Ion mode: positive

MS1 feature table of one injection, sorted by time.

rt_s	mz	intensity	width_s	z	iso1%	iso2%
160	218.151	6.7e3	11	-	-	-
160	257.979	4.8e3	3	-	-	-
160	593.709	4.4e3	2	-	-	-
160	315.137	3.0e3	3	-	-	-
160	359.495	2.1e4	2	3	45	-
160	371.224	1.4e4	2	-	-	-
160	538.738	1.1e4	2	2	52	-
160	491.254	7.3e3	2	2	49	-
160	552.735	6.6e3	2	2	51	-
160	530.753	4.7e3	2	2	56	-
160	594.111	4.7e3	2	-	-	-
160	372.143	4.1e3	2	3	63	-
160	362.237	3.7e3	3	-	-	-
160	386.872	3.6e3	2	-	-	-
161	699.106	4.3e3	2	2	112	-
161	699.854	3.1e3	3	-	-	-
161	687.319	1.1e4	2	2	77	-
161	273.951	6.1e3	4	-	-	-
161	533.293	3.6e3	2	-	-	-
161	471.203	3.6e3	3	-	-	-
161	272.186	1.4e4	2	1	16	-
161	377.144	8.0e3	2	-	-	-
161	814.913	7.9e3	2	2	74	-
161	409.724	4.2e3	3	-	-	-
161	672.347	4.0e3	2	2	68	-
161	336.193	3.9e3	2	-	-	-
161	537.620	3.7e3	3	3	92	-
161	556.937	3.6e3	3	3	59	-
161	215.125	1.8e4	4	-	-	-
161	417.450	1.4e4	1	2	46	-
161	417.700	1.1e4	2	-	-	-
161	328.157	9.2e3	2	2	46	-
161	556.265	8.7e3	2	3	80	-
161	399.125	3.6e3	2	1	35	-
161	306.145	3.2e3	2	-	-	-
162	147.091	1.4e4	4	1	11	-
162	575.299	5.1e3	1	3	88	-
162	349.538	4.0e3	2	-	-	-
162	462.575	3.2e3	2	3	58	-
162	777.883	2.3e4	2	2	56	-
162	759.170	1.5e4	2	-	-	-
162	758.972	1.4e4	3	-	-	-
162	504.583	1.3e4	3	3	75	-
162	758.773	1.2e4	2	1	22	-
162	541.284	1.2e4	2	2	59	-
162	766.559	4.4e3	4	-	-	-
162	330.201	4.3e3	3	-	-	-
162	777.632	1.5e4	2	2	132	-
162	758.979	1.5e4	2	-	-	-
162	759.374	9.8e3	3	-	-	-
162	948.210	7.3e3	4	-	-	-
162	437.864	7.1e3	2	3	65	-
162	759.577	6.4e3	2	-	-	-
162	526.539	6.1e3	2	-	-	-
162	330.205	5.1e3	3	-	-	-
162	758.571	4.6e3	2	-	-	-
163	526.288	5.7e3	3	2	62	-
163	701.380	4.5e3	2	3	117	-
163	239.966	7.0e3	19	-	-	-
163	583.700	4.0e3	2	-	-	-
163	486.755	3.8e3	2	-	-	-
163	583.904	3.6e3	2	-	-	-
163	749.377	9.1e3	2	2	59	-
163	279.092	7.8e3	15	-	-	-
163	749.124	6.5e3	2	2	131	-
163	118.122	6.2e3	29	-	-	-
163	486.590	4.6e3	2	-	-	-
163	573.305	3.3e3	3	2	68	-
163	583.498	3.1e3	2	-	-	-
164	737.390	8.8e3	3	2	97	-
164	516.304	7.6e3	2	2	54	-
164	457.787	6.9e3	2	2	62	-
164	517.235	3.1e3	3	3	60	-
164	553.295	1.7e4	2	-	-	-
164	378.688	4.2e3	3	-	-	-
164	378.939	4.0e3	2	-	-	-
164	622.797	3.3e3	2	2	89	-
164	478.239	1.1e4	2	-	-	-
164	394.876	1.0e4	2	-	-	-
164	948.459	9.4e3	4	2	100	-
164	949.213	5.6e3	4	-	-	-
164	591.812	4.0e3	2	2	108	-
164	766.765	3.6e3	4	-	-	-
164	173.928	3.3e3	84	-	-	-
164	466.271	3.2e3	3	-	-	-
165	478.489	1.3e4	2	-	-	-
165	948.712	1.2e4	4	-	-	-
165	447.566	7.9e3	2	3	61	-
165	949.202	5.2e3	3	-	-	-
165	637.314	5.2e3	2	3	96	-
165	766.755	3.5e3	2	-	-	-
165	948.956	7.7e3	3	-	-	-
165	400.585	4.6e3	2	-	-	-
165	218.974	4.6e3	12	-	-	-
165	431.232	4.5e3	2	-	-	-
165	539.283	4.4e3	2	-	-	-
165	236.070	3.8e3	29	-	-	-
165	255.010	3.5e3	6	-	-	-
165	431.434	3.0e3	2	-	-	-
165	538.782	1.4e4	2	-	-	-
165	538.533	1.3e4	2	2	73	-
165	415.253	9.3e3	2	-	-	-
165	300.198	6.7e3	2	2	29	-
165	548.284	3.7e3	2	-	-	-
165	431.028	3.6e3	2	-	-	-
165	465.247	3.5e3	2	2	55	-
165	447.265	3.2e3	2	-	-	-
165	524.200	3.1e3	2	-	-	-
165	256.954	3.1e3	2	-	-	-
166	263.138	1.3e4	2	-	-	-
166	599.386	1.3e4	2	1	35	-
166	360.236	6.8e3	2	-	-	-
166	566.831	6.6e3	2	2	68	-
166	326.169	4.6e3	2	-	-	-
166	656.836	4.6e3	3	-	-	-
166	526.068	1.0e4	2	-	-	-
166	525.667	8.6e3	2	-	-	-
166	343.536	6.7e3	2	3	73	-
166	656.825	6.4e3	3	-	-	-
166	360.240	6.2e3	2	-	-	-
166	526.271	6.0e3	2	-	-	-
166	501.277	5.2e3	2	3	82	-
166	657.580	3.8e3	2	-	-	-
166	526.468	3.1e3	2	-	-	-
166	343.130	1.8e4	2	-	-	-
166	525.869	1.2e4	2	-	-	-
166	507.933	6.2e3	2	-	-	-
166	508.276	5.6e3	2	-	-	-
166	596.648	5.3e3	4	3	83	-
166	241.976	3.1e3	6	-	-	-
167	456.242	6.1e3	2	-	-	-
167	416.199	5.1e3	2	-	-	-
167	418.212	4.4e3	2	2	39	-
167	816.438	4.4e3	2	2	82	-
167	650.630	3.7e3	3	-	-	-
167	557.278	3.3e3	3	-	-	-
167	456.485	3.3e3	2	-	-	-
167	106.085	8.4e3	2	-	-	-
167	342.185	3.3e3	2	-	-	-
167	282.907	3.3e3	3	-	-	-
167	418.461	3.0e3	2	-	-	-
167	455.578	1.2e4	3	-	-	-
167	690.406	3.9e3	3	-	-	-
167	682.858	3.8e3	2	2	87	-
167	341.937	3.2e3	2	-	-	-
168	443.935	5.7e3	2	-	-	-
168	245.135	5.5e3	2	-	-	-
168	422.733	2.0e4	2	2	49	-
168	447.600	1.4e4	2	3	78	-
168	590.036	7.0e3	2	-	-	-
168	670.892	6.4e3	2	2	74	-
168	590.285	4.7e3	3	-	-	-
168	294.807	3.9e3	2	-	-	-
168	446.239	3.6e3	2	-	-	-
168	844.457	3.0e3	2	-	-	-
168	786.378	3.0e3	2	-	-	-
168	314.067	1.5e4	2	1	16	-
168	250.605	1.1e4	2	2	24	-
168	215.092	5.0e3	76	-	-	-
168	338.882	4.5e3	2	3	66	-
168	507.821	4.4e3	2	2	50	-
168	423.733	3.1e3	2	-	-	-
168	460.243	3.0e3	2	3	86	-
169	578.307	1.1e4	3	3	101	-
169	434.231	5.7e3	3	-	-	-
169	429.479	3.5e3	2	-	-	-
169	433.981	6.1e3	2	2	60	-
169	257.975	5.0e3	3	-	-	-
170	273.955	6.4e3	11	-	-	-
170	351.232	1.0e4	2	2	37	-
170	459.278	5.0e3	2	-	-	-
170	282.903	3.3e3	4	-	-	-
170	488.473	3.2e3	3	-	-	-
170	481.259	1.9e4	2	1	22	-
170	126.990	5.7e3	34	-	-	-
170	498.950	5.0e3	2	-	-	-
170	488.225	3.1e3	2	2	79	-
171	602.311	3.6e3	3	-	-	-
171	307.481	1.2e4	3	1	23	-
171	431.995	4.9e3	3	-	-	-
171	602.318	3.3e3	2	-	-	-
171	255.013	3.2e3	3	-	-	-
171	255.942	1.4e4	8	-	-	-
171	625.823	3.6e3	2	-	-	-
171	581.290	3.3e3	3	-	-	-
172	272.933	8.0e3	33	-	-	-
172	434.194	9.5e3	2	-	-	-
172	578.254	7.6e3	2	3	84	-
172	434.443	4.5e3	2	-	-	-
172	594.617	9.8e3	2	3	95	-
172	847.900	6.0e3	2	2	79	-
172	500.189	3.3e3	2	-	-	-
172	625.665	1.1e4	2	3	100	-
172	536.580	8.2e3	2	3	94	-
172	478.991	3.2e3	2	2	59	-
173	360.187	2.2e4	2	3	53	-
173	539.777	1.3e4	3	2	57	-
173	393.955	1.3e4	2	-	-	-
173	360.520	1.2e4	2	-	-	-
173	402.690	1.0e4	2	2	49	-
173	402.938	9.9e3	2	-	-	-
173	474.908	9.7e3	2	3	84	-
173	785.390	7.9e3	2	2	86	-
173	521.038	6.4e3	2	-	-	-
173	470.249	6.0e3	2	-	-	-
173	886.516	5.3e3	3	-	-	-
173	580.830	4.5e3	2	-	-	-
173	558.751	3.9e3	2	2	52	-
173	501.606	3.1e3	2	3	81	-
173	531.794	8.1e3	2	2	56	-
173	452.277	4.7e3	1	-	-	-
173	360.853	3.9e3	3	-	-	-
173	550.767	3.4e3	3	2	62	-
173	892.416	3.1e3	2	-	-	-
173	562.622	4.2e3	2	3	87	-
174	566.832	3.4e3	2	-	-	-
174	445.012	6.0e3	3	-	-	-
174	513.598	5.5e3	2	3	89	-
174	321.483	3.2e3	2	-	-	-
174	462.742	1.1e4	2	2	55	-
174	445.259	6.6e3	2	-	-	-
174	445.508	3.8e3	2	-	-	-
175	520.334	2.0e4	2	-	-	-
175	525.286	1.3e4	2	1	24	-
175	295.157	9.3e3	2	3	44	-
175	442.228	7.3e3	2	2	55	-
175	845.506	5.2e3	2	1	44	-
175	257.975	5.0e3	3	-	-	-
176	272.936	8.1e3	4	-	-	-
176	572.812	7.1e3	2	2	58	-
176	218.151	5.7e3	6	-	-	-
176	304.210	3.9e3	2	-	-	-
176	389.201	2.1e4	2	3	68	-
176	583.294	1.1e4	2	2	88	-
176	575.306	7.8e3	2	2	68	-
176	218.977	4.1e3	3	-	-	-
176	487.388	2.1e4	2	1	31	-
176	532.618	5.6e3	2	3	67	-
176	492.292	4.1e3	3	2	64	-
176	594.285	3.3e3	2	2	74	-
177	400.905	3.2e3	2	-	-	-
177	400.241	1.5e4	2	3	67	-
177	610.836	1.2e4	3	2	58	-
177	515.301	4.2e3	3	-	-	-
177	407.554	3.7e3	2	3	88	-
177	637.787	3.1e3	2	2	73	-
177	618.813	1.0e4	2	2	64	-
177	514.807	5.5e3	3	-	-	-
177	448.208	5.0e3	2	3	73	-
177	425.527	4.3e3	2	3	72	-
177	393.868	4.1e3	2	3	68	-
177	433.969	3.6e3	3	-	-	-
177	624.542	3.5e3	2	-	-	-
177	629.805	3.2e3	2	2	66	-
178	272.933	8.6e3	15	-	-	-
178	572.336	4.9e3	2	-	-	-
178	434.220	4.4e3	3	-	-	-
178	235.175	8.8e3	2	-	-	-
178	529.817	8.3e3	2	-	-	-
178	358.273	7.0e3	2	1	27	-
178	177.952	5.9e3	10	-	-	-
178	588.344	3.2e3	2	-	-	-
178	255.010	3.2e3	5	-	-	-
178	244.683	5.5e3	2	-	-	-
178	417.547	5.1e3	3	3	68	-
178	743.340	3.4e3	2	3	99	-
178	255.945	1.4e4	10	-	-	-
178	564.361	1.4e4	2	1	26	-
179	569.313	8.1e3	2	1	25	-
179	515.938	3.8e3	2	3	66	-
179	705.844	4.8e3	2	-	-	-
179	956.737	4.6e3	3	-	-	-
179	956.599	4.0e3	4	-	-	-
179	957.025	3.7e3	3	-	-	-
179	301.073	3.2e3	30	-	-	-
179	956.452	3.1e3	3	-	-	-
179	611.968	2.3e4	2	3	100	-
179	459.982	1.2e4	2	-	-	-
179	468.968	7.7e3	2	-	-	-
179	468.716	7.3e3	2	2	72	-
179	624.955	4.4e3	2	-	-	-
179	441.295	3.7e3	2	-	-	-
179	956.877	3.7e3	4	-	-	-
179	917.452	3.4e3	2	-	-	-
179	837.270	3.0e3	2	2	61	-
180	437.254	8.0e3	2	2	29	-
180	664.661	4.2e3	1	3	91	-
180	282.903	3.6e3	15	-	-	-
180	183.184	3.6e3	2	-	-	-
180	436.753	8.5e3	2	-	-	-
180	177.951	5.5e3	6	-	-	-
181	316.054	2.1e4	1	-	-	-
181	198.938	1.7e4	1	-	-	-
181	318.878	1.2e4	1	-	-	-
181	151.034	9.8e3	79	-	-	-
181	273.955	8.8e3	7	-	-	-
181	77.037	5.5e3	2	-	-	-
181	216.949	4.5e3	55	-	-	-
181	212.072	3.3e3	2	-	-	-
181	255.942	1.5e4	4	-	-	-
181	273.951	5.4e3	10	-	-	-
181	783.356	3.2e3	2	-	-	-
182	783.848	1.3e4	2	2	88	-
182	218.151	5.8e3	5	-	-	-
182	472.771	5.2e3	3	2	53	-
182	535.887	5.6e3	2	3	50	-
182	652.023	4.0e3	2	3	126	-
182	652.697	3.4e3	2	-	-	-
182	608.381	1.0e4	2	1	27	-
182	547.768	6.5e3	2	2	74	-
182	553.952	5.3e3	1	3	63	-
183	497.580	5.1e3	2	3	74	-
183	613.334	4.9e3	2	-	-	-
183	643.652	4.0e3	2	-	-	-
183	930.436	3.8e3	4	-	-	-
183	930.585	3.1e3	3	-	-	-
183	930.008	3.0e3	3	-	-	-
184	930.290	5.0e3	3	-	-	-
184	930.153	4.4e3	3	-	-	-
184	457.256	3.5e3	2	-	-	-
184	930.723	3.0e3	2	-	-	-
184	551.497	1.0e4	3	-	-	-
184	689.360	1.0e4	2	2	44	-
184	552.097	7.2e3	2	-	-	-
184	689.118	6.4e3	2	2	112	-
184	633.822	3.2e3	2	-	-	-
184	551.699	1.8e4	3	-	-	-
184	551.899	1.3e4	2	-	-	-
184	126.997	4.4e3	2	-	-	-
185	443.772	1.7e4	2	2	50	-
185	588.870	8.6e3	2	2	68	-
185	218.974	4.6e3	13	-	-	-
185	553.290	3.3e3	2	3	63	-
185	570.924	3.1e3	2	3	106	-
185	558.273	1.8e4	2	3	66	-
185	817.931	9.2e3	2	2	91	-
185	481.236	6.0e3	2	-	-	-
185	828.921	4.9e3	2	2	79	-
185	836.907	4.8e3	2	2	92	-
185	556.989	9.8e3	2	3	79	-
185	605.688	8.0e3	2	-	-	-
185	756.602	6.1e3	3	2	132	-
185	605.895	6.0e3	3	-	-	-
185	606.292	3.3e3	1	-	-	-
185	255.010	3.2e3	10	-	-	-
185	756.849	8.9e3	2	2	65	-
185	652.411	6.9e3	1	1	34	-
185	605.485	5.6e3	2	-	-	-
185	606.087	5.4e3	2	-	-	-
185	326.067	4.0e3	3	-	-	-
186	129.978	4.6e3	94	-	-	-
186	657.362	4.4e3	2	-	-	-
186	154.004	4.0e3	79	-	-	-
186	443.010	7.3e3	2	-	-	-
186	643.297	5.0e3	2	-	-	-
186	643.499	3.4e3	2	-	-	-
186	255.942	1.3e4	3	-	-	-
186	643.098	6.9e3	2	-	-	-
186	803.371	6.9e3	2	2	76	-
186	803.626	6.6e3	2	-	-	-
186	803.108	4.8e3	2	-	-	-
186	740.980	3.9e3	2	-	-	-
186	740.774	3.6e3	3	-	-	-
186	741.179	3.5e3	2	-	-	-
187	243.206	1.6e4	3	-	-	-
187	726.339	1.1e4	2	2	75	-
187	442.760	8.1e3	3	2	54	-
187	651.325	5.4e3	2	-	-	-
187	497.213	3.9e3	3	3	88	-
187	548.052	3.3e3	3	-	-	-
187	741.379	3.0e3	2	-	-	-
187	651.994	3.4e3	2	-	-	-
187	256.954	3.1e3	8	-	-	-
187	326.826	3.7e3	1	3	58	-
187	585.841	3.4e3	2	2	61	-
187	489.735	3.1e3	2	-	-	-
188	936.561	1.4e4	2	-	-	-
188	935.701	1.0e4	3	1	75	-
188	655.890	6.6e3	2	2	77	-
188	675.627	5.2e3	1	-	-	-
188	675.971	5.2e3	2	-	-	-
188	819.365	4.9e3	3	-	-	-
188	941.551	3.0e3	3	-	-	-
188	935.847	1.9e4	3	1	24	-
188	819.244	5.5e3	3	-	-	-
188	819.124	4.7e3	3	-	-	-
188	675.353	4.4e3	2	-	-	-
188	818.993	4.1e3	3	2	95	-
188	941.412	3.9e3	3	-	-	-
188	637.872	3.7e3	2	2	79	-
188	941.702	3.6e3	3	-	-	-
188	475.727	3.5e3	2	-	-	-
188	676.295	3.3e3	2	-	-	-
188	912.507	3.1e3	2	-	-	-
188	962.858	6.1e3	3	-	-	-
188	941.402	3.3e3	3	-	-	-
189	962.713	8.1e3	2	-	-	-
189	962.573	6.9e3	3	-	-	-
189	962.849	6.4e3	2	-	-	-
189	696.432	4.1e3	2	-	-	-
